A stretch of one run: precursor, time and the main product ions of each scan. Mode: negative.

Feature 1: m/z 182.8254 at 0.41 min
m/z | relative abundance [%]
:-: | :-:
182.826 | 100
124.992 | 70

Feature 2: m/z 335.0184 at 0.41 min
m/z | relative abundance [%]
:-: | :-:
182.825 | 100

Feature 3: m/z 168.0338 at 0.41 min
m/z | relative abundance [%]
:-: | :-:
153.010 | 69
137.988 | 54
106.982 | 100

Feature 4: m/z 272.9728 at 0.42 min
m/z | relative abundance [%]
:-: | :-:
158.847 | 28
124.992 | 100

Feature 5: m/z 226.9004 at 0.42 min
m/z | relative abundance [%]
:-: | :-:
124.992 | 100

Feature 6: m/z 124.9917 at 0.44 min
m/z | relative abundance [%]
:-: | :-:
124.992 | 100
106.980 | 58

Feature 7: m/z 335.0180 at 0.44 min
m/z | relative abundance [%]
:-: | :-:
275.064 | 89
184.824 | 88
182.830 | 73
180.827 | 62
173.025 | 44
161.047 | 85
141.013 | 46
136.876 | 100
126.906 | 52

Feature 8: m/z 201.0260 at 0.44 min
m/z | relative abundance [%]
:-: | :-:
157.036 | 100

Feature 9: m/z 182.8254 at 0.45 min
m/z | relative abundance [%]
:-: | :-:
182.826 | 100
180.828 | 40
124.991 | 18

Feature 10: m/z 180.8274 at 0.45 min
m/z | relative abundance [%]
:-: | :-:
180.828 | 100
106.977 | 12

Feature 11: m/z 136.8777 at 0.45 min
m/z | relative abundance [%]
:-: | :-:
136.875 | 100

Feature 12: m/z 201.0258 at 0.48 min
m/z | relative abundance [%]
:-: | :-:
174.091 | 78
157.037 | 100

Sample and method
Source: Asparagopsis taxiformis
Instrument: Bruker timsTOF
Study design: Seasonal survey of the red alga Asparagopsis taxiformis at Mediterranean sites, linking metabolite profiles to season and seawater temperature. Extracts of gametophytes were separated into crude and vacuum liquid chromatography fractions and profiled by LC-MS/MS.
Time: Fall
Sampling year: 2022
Material: gametophyte thalli
This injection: fractiontype: I'; temp: 26
Project: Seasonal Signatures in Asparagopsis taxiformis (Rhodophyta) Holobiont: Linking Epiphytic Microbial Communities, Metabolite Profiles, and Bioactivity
